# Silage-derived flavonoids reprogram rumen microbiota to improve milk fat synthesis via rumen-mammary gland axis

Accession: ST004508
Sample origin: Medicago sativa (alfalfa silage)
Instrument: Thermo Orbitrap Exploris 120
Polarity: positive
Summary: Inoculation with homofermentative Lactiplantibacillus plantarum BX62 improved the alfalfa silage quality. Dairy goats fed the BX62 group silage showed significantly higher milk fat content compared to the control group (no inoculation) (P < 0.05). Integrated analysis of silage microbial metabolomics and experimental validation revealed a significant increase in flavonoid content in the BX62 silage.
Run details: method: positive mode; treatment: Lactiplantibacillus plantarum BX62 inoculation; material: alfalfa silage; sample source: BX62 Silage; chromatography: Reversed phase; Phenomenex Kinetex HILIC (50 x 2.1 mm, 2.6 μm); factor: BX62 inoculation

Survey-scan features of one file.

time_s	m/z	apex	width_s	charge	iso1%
38	595.207	2.0e6	1	-	-
38	451.651	2.0e6	2	-	-
38	198.076	1.9e6	5	-	-
38	358.197	1.9e6	3	-	-
38	314.063	1.8e6	2	-	-
38	242.186	1.7e6	2	-	-
38	332.217	1.6e6	3	-	-
38	599.216	1.5e6	1	-	-
38	380.097	1.5e6	2	-	-
38	230.151	1.5e6	3	-	-
38	355.090	1.5e6	2	-	-
38	484.215	1.4e6	1	-	-
38	538.183	1.4e6	2	-	-
38	246.134	1.4e6	3	-	-
38	259.128	1.4e6	2	-	-
38	245.150	1.3e6	3	-	-
38	553.164	1.3e6	1	-	-
38	317.134	8.0e6	3	1	14
38	286.176	6.4e6	7	1	13
38	258.073	5.9e6	3	1	15
38	242.100	5.5e6	3	-	-
38	107.049	5.3e6	3	-	-
38	167.083	5.1e6	3	-	-
38	146.117	5.0e6	4	-	-
38	217.154	4.7e6	3	-	-
38	421.134	3.7e6	2	-	-
38	443.116	3.2e6	3	-	-
38	185.060	3.1e6	3	-	-
38	95.049	3.1e6	3	-	-
38	323.160	2.7e6	3	-	-
38	187.144	2.6e6	45	-	-
38	287.124	2.5e6	3	-	-
38	275.043	2.3e6	3	-	-
38	282.134	2.2e6	3	-	-
38	209.092	2.1e6	3	-	-
38	322.150	2.1e6	3	-	-
38	202.107	2.1e6	3	-	-
38	344.182	2.1e6	3	-	-
38	233.079	2.0e6	3	-	-
38	208.133	2.0e6	4	-	-
38	300.191	2.0e6	3	-	-
38	289.092	1.9e6	2	-	-
38	121.078	1.6e6	3	-	-
38	350.147	1.5e6	2	-	-
38	254.138	1.4e6	3	-	-
38	398.141	1.4e6	2	-	-
38	381.164	1.3e6	1	-	-
38	259.069	1.3e6	3	-	-
38	195.122	1.2e6	3	-	-
38	295.165	6.8e6	4	1	14
38	280.026	3.5e6	4	-	-
38	230.082	3.2e6	3	-	-
38	178.122	2.6e6	3	-	-
38	79.054	2.5e6	3	-	-
38	210.112	2.2e6	3	-	-
38	336.086	2.1e6	3	-	-
38	196.037	2.0e6	3	-	-
38	219.076	2.0e6	3	-	-
38	210.050	1.9e6	4	-	-
38	222.043	1.9e6	3	-	-
38	217.104	1.8e6	3	-	-
38	246.056	1.7e6	3	-	-
38	246.181	1.5e6	35	-	-
38	521.196	1.3e6	2	-	-
38	384.201	1.3e6	2	-	-
38	361.139	1.3e6	3	-	-
39	376.187	2.9e6	6	-	-
39	180.063	2.2e6	2	-	-
39	226.024	1.7e6	10	-	-
39	302.207	1.6e6	8	-	-
39	363.214	1.5e6	6	-	-
39	318.166	1.4e6	5	-	-
39	320.110	1.3e6	3	-	-
39	223.107	3.0e6	4	-	-
39	394.197	2.8e6	4	-	-
39	356.134	2.2e6	5	-	-
39	191.073	1.8e6	3	-	-
39	280.118	1.4e6	4	-	-
39	100.076	3.7e6	3	-	-
39	175.086	1.5e6	7	-	-
40	200.091	2.6e6	3	-	-
40	438.191	1.8e6	3	-	-
40	267.134	4.0e6	5	-	-
40	216.123	2.8e6	4	-	-
40	198.008	1.6e6	5	-	-
40	175.027	1.5e6	6	-	-
41	342.118	7.3e6	3	1	17
41	229.118	6.8e6	3	1	10
41	98.975	6.4e6	16	-	-
41	184.082	5.8e6	9	-	-
41	120.066	5.0e6	12	-	-
41	97.991	4.8e6	14	-	-
41	124.024	3.1e6	9	-	-
41	189.007	3.0e6	11	-	-
41	251.101	2.6e6	3	-	-
41	203.113	2.4e6	10	-	-
41	200.059	2.2e6	17	-	-
41	230.070	2.1e6	5	-	-
41	91.036	1.8e6	14	-	-
41	181.028	1.5e6	17	-	-
41	293.054	1.4e6	7	-	-
41	143.055	1.3e6	9	-	-
41	148.060	1.3e6	13	-	-
41	183.113	1.3e6	7	-	-
41	134.045	5.3e6	14	-	-
41	187.037	1.4e6	8	-	-
41	179.128	1.3e6	18	-	-
41	279.134	2.7e6	6	1	16
41	457.172	2.1e6	6	1	25
41	161.066	1.3e6	10	-	-
42	159.033	4.6e6	25	-	-
42	158.996	2.0e6	17	-	-
42	217.068	3.8e6	93	-	-
42	223.118	3.3e6	3	-	-
42	388.196	2.2e6	3	1	23
42	332.181	1.6e6	9	-	-
42	277.105	5.9e6	4	1	13
42	304.150	3.6e6	5	-	-
42	179.110	1.3e6	15	-	-
43	103.123	9.1e6	21	-	-
43	135.084	2.6e6	17	-	-
43	222.112	2.5e6	5	-	-
43	150.049	1.4e6	5	-	-
44	217.038	5.1e6	4	1	8
44	108.531	2.2e6	4	-	-
44	101.060	2.0e6	9	-	-
44	132.105	1.7e6	4	-	-
44	99.525	1.7e6	4	-	-
44	201.061	2.7e6	4	-	-
44	293.113	2.0e6	4	-	-
45	263.139	6.1e6	9	-	-
45	120.039	1.6e6	5	-	-
46	89.107	2.7e6	43	-	-
46	115.520	2.3e6	7	-	-
46	281.099	2.0e6	4	-	-
46	265.155	1.9e6	11	-	-
46	127.028	1.4e6	6	-	-
46	171.063	4.4e6	9	-	-
46	131.070	3.4e6	9	-	-
46	245.186	2.9e6	12	-	-
46	106.515	2.0e6	5	-	-
46	227.995	1.7e6	5	-	-
46	212.023	1.3e6	6	-	-
46	155.031	2.6e6	5	-	-
46	281.113	1.5e6	5	-	-
47	115.039	4.1e6	6	-	-
47	159.065	2.7e6	8	-	-
47	192.069	2.7e6	4	-	-
47	190.107	1.3e6	4	-	-
48	214.051	2.3e6	4	-	-
48	199.058	3.2e6	9	-	-
48	160.097	2.2e6	5	-	-
48	381.129	2.2e6	6	1	17
48	85.076	1.5e6	19	-	-
49	131.523	1.3e6	5	-	-
49	250.074	1.3e6	4	-	-
50	249.980	1.8e6	4	-	-
50	456.213	1.6e6	6	1	24
51	218.102	9.5e6	4	1	10
51	240.084	9.0e6	5	1	10
51	200.092	2.5e6	5	-	-
51	81.070	2.3e6	12	-	-
51	256.058	2.1e6	4	1	18
51	307.093	2.0e6	7	-	-
51	239.149	3.7e6	8	1	12
51	139.073	2.3e6	9	-	-
51	149.041	1.6e6	4	-	-
51	261.131	8.0e6	7	1	11
52	102.091	7.4e6	16	-	-
52	422.192	6.6e6	4	1	23
52	427.207	1.4e6	5	1	31
52	80.049	7.0e6	32	-	-
52	112.087	5.4e6	18	-	-
53	188.079	5.2e6	14	-	-
53	134.045	2.4e6	35	-	-
53	90.526	3.8e6	55	-	-
53	109.028	3.2e6	4	-	-
53	130.065	2.6e6	8	-	-
53	405.187	2.4e6	13	-	-
54	70.065	1.4e6	4	-	-
55	261.144	4.8e6	8	1	13
55	81.033	3.2e6	4	-	-
55	103.123	8.2e6	6	-	-
55	251.137	6.7e6	31	-	-
57	188.081	7.4e6	7	1	10
57	205.107	4.0e6	2	-	-
57	615.255	1.4e6	10	1	40
57	205.109	4.4e6	7	-	-
57	115.054	1.3e6	4	-	-
58	102.091	4.7e6	4	-	-
58	189.068	4.6e6	14	-	-
58	132.081	2.0e6	15	-	-
59	117.058	1.3e6	14	-	-
59	81.520	8.5e6	4	-	-
59	188.059	8.2e6	14	-	-
59	379.072	1.2e6	12	1	26
59	143.073	2.8e6	15	1	16
59	216.032	2.3e6	117	-	-
59	236.128	1.6e6	9	-	-
60	103.123	8.4e6	24	-	-
60	243.053	7.8e6	14	-	-
60	112.087	5.9e6	49	-	-
60	303.065	3.9e6	13	1	15
60	159.092	3.5e6	14	-	-
60	130.065	3.3e6	6	-	-
60	463.106	2.2e6	11	-	-
60	651.224	1.8e6	10	1	36
60	632.250	1.6e6	8	2	75
60	144.081	5.1e6	14	1	12
60	249.061	2.8e6	13	-	-
60	667.196	2.4e6	8	1	46
60	118.065	1.8e6	15	-	-
61	102.091	5.3e6	2	-	-
61	206.095	4.8e6	14	-	-
61	319.037	4.0e6	14	1	18
61	431.169	2.4e6	12	-	-
61	447.134	2.0e6	11	-	-
61	221.092	3.2e6	15	1	16
62	188.056	3.9e6	14	-	-
62	115.054	1.5e6	4	-	-
63	188.061	8.9e6	12	-	-
63	295.129	5.3e6	7	1	17
65	533.176	3.8e6	11	1	27
65	337.140	1.5e6	23	-	-
67	311.076	2.3e6	6	1	17
67	102.091	8.8e6	11	-	-
67	351.069	4.0e6	7	-	-
67	81.033	3.8e6	75	1	7
67	109.028	3.7e6	75	1	8
68	81.520	8.1e6	9	-	-
69	79.021	7.7e6	132	-	-
69	254.102	1.3e6	11	1	16
70	81.520	8.4e6	10	-	-
70	80.049	5.3e6	67	-	-
70	249.980	1.8e6	13	-	-
72	218.102	3.8e6	14	1	10
75	175.005	2.8e6	79	-	-
75	99.080	1.5e6	14	-	-
82	102.091	8.2e6	3	-	-
82	305.157	1.4e6	29	1	15
84	212.089	2.0e6	17	-	-
86	70.013	8.0e6	82	-	-
86	102.091	7.4e6	4	-	-
86	83.085	4.4e6	22	-	-
86	157.975	2.1e6	92	-	-
86	200.997	1.3e6	107	-	-
88	81.521	7.2e6	3	-	-
89	118.086	4.5e6	92	-	-
90	217.075	1.3e6	44	-	-
91	233.047	2.0e6	49	-	-
93	102.091	6.5e6	4	-	-
96	102.091	6.0e6	2	-	-
98	265.155	2.4e6	38	1	15
98	86.096	9.4e6	7	-	-
100	81.521	6.8e6	2	-	-
100	102.091	6.7e6	7	-	-
100	141.088	3.0e6	47	-	-
107	81.520	6.9e6	4	-	-
111	192.992	2.2e6	82	-	-
112	102.091	7.0e6	12	-	-
113	132.958	2.2e6	66	-	-
115	145.050	1.6e6	81	-	-
118	81.520	6.3e6	3	-	-
118	86.096	8.1e6	4	-	-
120	102.091	6.6e6	3	-	-
122	86.096	8.1e6	6	-	-
125	102.091	6.7e6	6	-	-
126	81.520	6.8e6	6	-	-
127	86.096	9.3e6	13	-	-
127	199.001	3.3e6	107	-	-
127	121.008	1.4e6	78	-	-
127	158.972	1.3e6	102	-	-
130	81.520	8.9e6	4	-	-
130	163.018	9.4e6	67	1	5
130	205.065	7.3e6	72	1	8
130	235.039	2.5e6	108	-	-
130	173.985	2.0e6	92	-	-
132	153.979	1.6e6	101	-	-
132	145.007	1.4e6	52	-	-
133	186.034	8.2e6	16	-	-
133	144.023	1.4e6	43	-	-
136	244.098	7.4e6	10	1	8
136	197.001	6.4e6	50	1	4
136	205.089	6.4e6	9	1	10
136	190.107	2.4e6	13	1	8
137	174.149	1.4e6	9	-	-
137	333.017	2.4e6	10	-	-
138	382.108	1.4e6	9	1	19
138	100.076	2.6e6	7	-	-
139	304.166	8.7e6	8	1	19
139	321.131	8.7e6	4	1	15
139	227.164	1.3e6	7	-	-
140	328.223	1.6e6	10	-	-
141	247.108	4.3e6	7	1	15
141	697.272	2.7e6	3	-	-
141	236.095	1.4e6	7	-	-
141	326.207	7.0e6	13	1	16
141	304.129	2.7e6	5	-	-
141	304.139	1.8e6	7	-	-
141	326.121	1.4e6	6	-	-
142	169.047	6.2e6	6	1	6
142	129.055	5.4e6	5	1	7
142	122.528	1.2e6	6	-	-
143	101.023	6.6e6	5	1	4
143	191.029	1.8e6	5	-	-
143	147.065	1.4e6	6	-	-
143	408.180	5.7e6	6	1	17
143	242.011	4.2e6	5	1	8
143	243.170	3.1e6	5	1	12
143	291.102	1.3e6	5	-	-
143	320.124	2.3e6	5	-	-
143	431.122	2.1e6	4	1	24
143	427.172	2.0e6	9	1	22
143	134.036	1.5e6	5	-	-
144	415.148	9.4e6	5	1	20
144	409.161	7.2e6	5	1	20
144	431.143	5.7e6	5	1	19
144	293.153	2.4e6	6	-	-
144	261.123	1.4e6	6	-	-
145	197.128	8.0e6	5	1	12
145	223.096	7.2e6	5	1	13
145	245.186	5.6e6	6	1	12
145	463.157	2.7e6	5	1	25
145	399.177	2.6e6	4	1	25
145	456.213	1.7e6	5	1	25
145	194.190	4.6e6	8	1	16
145	353.134	4.5e6	6	1	20
145	376.186	2.1e6	9	1	19
145	254.102	1.6e6	7	-	-
145	276.144	1.6e6	4	-	-
145	240.196	1.3e6	12	-	-
146	395.145	9.7e6	5	1	21
146	417.127	1.4e6	5	-	-
146	273.112	1.3e6	5	-	-
146	697.272	3.0e6	4	1	39
146	266.124	1.6e6	15	-	-
147	279.170	3.2e6	5	1	15
147	234.062	2.0e6	5	-	-
147	137.060	1.9e6	5	-	-
147	391.244	1.8e6	5	1	23
147	300.090	1.6e6	4	-	-
147	99.512	1.3e6	44	-	-
147	303.123	1.3e6	5	-	-
147	307.092	4.0e6	9	1	16
147	144.081	4.0e6	6	1	12
147	90.507	2.0e6	53	-	-
147	222.135	1.6e6	5	-	-
147	329.074	1.4e6	7	-	-
147	183.078	1.3e6	4	-	-
148	376.198	5.3e6	7	1	19
148	233.985	1.7e6	6	-	-
148	194.117	2.6e6	4	1	11
149	493.156	2.2e6	4	1	24
149	409.199	2.1e6	6	2	45
149	713.267	2.0e6	4	1	39
149	213.073	1.9e6	5	-	-
149	245.136	1.4e6	4	-	-
149	317.121	7.6e6	3	1	12
149	89.507	3.9e6	72	-	-
149	252.145	3.3e6	4	-	-
149	312.165	2.3e6	4	-	-
149	333.095	1.4e6	3	-	-
149	349.996	1.3e6	10	-	-
150	250.144	1.9e6	3	-	-
150	267.157	1.8e6	4	-	-
150	199.130	1.5e6	6	-	-
150	240.084	1.3e6	17	-	-
150	277.032	5.8e6	10	-	-
150	251.175	5.3e6	3	1	15
150	339.029	3.0e6	11	1	16
150	141.127	1.6e6	6	-	-
150	329.149	1.5e6	4	-	-
150	177.148	1.3e6	6	-	-
150	159.138	1.2e6	5	-	-
150	180.102	2.8e6	4	-	-
150	256.100	1.6e6	4	-	-
150	384.213	1.5e6	13	-	-
150	228.159	1.2e6	4	-	-
151	167.070	5.3e6	4	1	10
151	391.150	1.7e6	4	-	-
151	431.131	1.4e6	4	1	30
152	565.177	6.4e6	3	1	26
152	170.060	5.8e6	12	1	14
152	587.159	3.8e6	3	1	23
152	214.086	2.7e6	4	1	13
152	195.087	2.3e6	4	-	-
152	205.091	1.9e6	3	-	-
152	270.145	1.3e6	8	-	-
152	283.068	1.3e6	8	-	-
152	433.134	8.2e6	3	1	22
152	455.116	2.5e6	4	1	20
152	336.192	1.3e6	6	-	-
152	278.011	1.3e6	5	-	-
152	425.276	1.2e6	4	-	-
152	215.081	8.6e6	12	1	13
152	203.031	1.4e6	5	-	-
152	319.151	1.4e6	18	-	-
153	324.105	4.1e6	4	1	16
153	302.123	1.9e6	4	-	-
153	192.065	1.6e6	5	-	-
